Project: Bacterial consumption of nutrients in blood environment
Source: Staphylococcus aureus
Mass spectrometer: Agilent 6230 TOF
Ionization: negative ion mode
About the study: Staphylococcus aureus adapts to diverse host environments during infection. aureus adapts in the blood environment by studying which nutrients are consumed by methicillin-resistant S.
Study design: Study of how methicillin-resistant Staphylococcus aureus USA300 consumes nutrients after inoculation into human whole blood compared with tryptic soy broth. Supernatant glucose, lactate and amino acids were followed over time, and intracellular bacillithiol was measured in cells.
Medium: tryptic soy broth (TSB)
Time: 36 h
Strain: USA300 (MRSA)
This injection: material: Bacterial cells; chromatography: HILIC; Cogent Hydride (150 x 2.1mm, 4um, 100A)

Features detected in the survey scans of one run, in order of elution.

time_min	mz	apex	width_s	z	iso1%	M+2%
10.33	137.006	5.7e3	17	-	-	-
10.35	145.923	2.4e4	112	-	-	-
10.35	379.138	1.6e4	11	-	-	-
10.35	137.967	9.7e3	101	-	-	-
10.37	81.978	2.0e4	98	-	-	-
10.37	349.126	1.5e4	10	-	-	-
10.37	327.070	1.3e4	12	-	-	-
10.37	186.001	8.8e3	52	-	-	-
10.37	381.138	6.6e3	9	-	-	-
10.37	488.984	5.9e3	82	-	-	-
10.38	286.949	2.8e4	36	-	-	-
10.40	115.920	1.7e4	114	-	-	-
10.40	357.131	8.8e3	58	-	-	-
10.42	94.924	1.7e4	88	-	-	-
10.42	463.183	1.6e4	21	1	32	30
10.42	296.056	1.2e4	17	-	-	-
10.42	157.009	1.1e4	61	-	-	-
10.42	218.962	1.0e4	57	-	-	-
10.42	495.301	8.1e3	57	-	-	-
10.43	353.009	1.2e4	35	-	-	-
10.43	1065.926	1.1e4	75	-	-	-
10.43	182.030	1.0e4	54	-	-	-
10.43	411.055	9.2e3	45	1	32	-
10.43	355.005	8.4e3	55	-	-	-
10.45	330.077	5.3e4	21	1	14	-
10.45	136.861	4.6e4	86	-	-	-
10.45	454.183	3.6e4	19	1	22	12
10.45	104.953	2.8e4	96	-	-	-
10.45	146.964	1.8e4	27	-	-	-
10.45	571.496	1.1e4	67	-	-	-
10.45	403.179	1.1e4	13	-	-	-
10.45	509.042	6.9e3	71	-	-	-
10.47	155.011	3.1e4	66	-	-	-
10.47	958.971	2.6e4	140	-	-	-
10.47	249.962	2.6e4	99	-	-	-
10.47	111.862	9.0e3	20	-	-	-
10.48	210.967	3.9e4	60	-	-	-
10.48	252.062	2.6e4	20	1	16	-
10.48	296.980	6.7e3	59	-	-	-
10.50	376.166	2.3e4	18	-	-	-
10.50	184.073	1.2e4	22	-	-	-
10.50	279.081	1.0e4	20	-	-	-
10.50	555.132	8.0e3	74	-	-	-
10.50	376.097	6.4e3	24	-	-	-
10.50	201.063	5.9e3	24	-	-	-
10.52	595.142	2.3e4	11	1	34	14
10.52	174.044	1.0e4	21	-	-	-
10.52	176.042	8.4e3	18	-	-	-
10.52	268.039	8.3e3	53	-	-	-
10.53	83.975	8.5e3	61	-	-	-
10.53	485.200	7.1e3	14	1	47	-
10.53	578.281	6.5e3	23	-	-	-
10.55	633.263	5.7e3	12	-	-	-
10.57	194.101	1.4e4	22	-	-	-
10.57	254.058	9.2e3	23	-	-	-
10.60	393.151	4.0e4	8	1	26	-
10.60	389.156	2.8e4	6	-	-	-
10.60	631.250	2.8e4	8	1	35	-
10.60	162.838	1.1e4	57	-	-	-
10.60	461.141	8.0e3	10	-	-	-
10.60	451.121	7.6e3	4	-	-	-
10.60	418.181	6.3e3	13	-	-	-
10.62	398.123	2.1e4	12	-	-	-
10.62	507.146	1.2e4	8	1	32	-
10.62	353.181	1.2e4	11	-	-	-
10.62	391.155	9.7e3	12	-	-	-
10.62	400.122	8.6e3	12	-	-	-
10.62	591.281	7.6e3	11	-	-	-
10.62	209.972	7.3e3	84	-	-	-
10.62	467.175	6.2e3	14	-	-	-
10.63	362.145	4.0e4	11	1	22	-
10.63	741.323	1.3e4	8	1	46	-
10.63	600.244	7.9e3	11	-	-	-
10.63	698.287	6.8e3	11	-	-	-
10.65	734.265	1.2e4	9	1	46	43
10.65	609.158	7.8e3	10	1	38	-
10.65	763.305	5.8e3	9	-	-	-
10.67	296.097	4.4e4	10	-	-	-
10.67	1021.624	7.9e3	8	-	-	-
10.68	250.093	4.4e4	9	1	24	-
10.68	571.130	2.7e4	7	1	20	-
10.68	665.301	1.4e4	9	1	46	46
10.70	309.154	1.1e4	10	-	-	-
10.70	718.269	6.2e3	9	-	-	-
10.72	1037.992	5.9e3	14	-	-	-
10.75	406.149	1.4e4	8	-	-	-
10.75	160.841	1.2e4	59	-	-	-
10.75	441.209	8.3e3	13	-	-	-
10.77	566.258	1.6e4	9	-	-	-
10.78	407.166	1.1e4	38	-	-	-
10.78	90.127	8.9e3	19	-	-	-
10.78	590.196	8.1e3	7	-	-	-
10.78	486.185	7.2e3	10	-	-	-
10.78	600.229	7.0e3	5	-	-	-
10.78	732.298	6.4e3	8	-	-	-
10.80	568.214	3.5e4	6	1	28	45
10.80	770.339	1.7e4	5	1	34	-
10.80	705.331	1.1e4	7	1	54	-
10.80	350.102	8.6e3	7	-	-	-
10.82	967.397	3.1e4	7	1	45	14
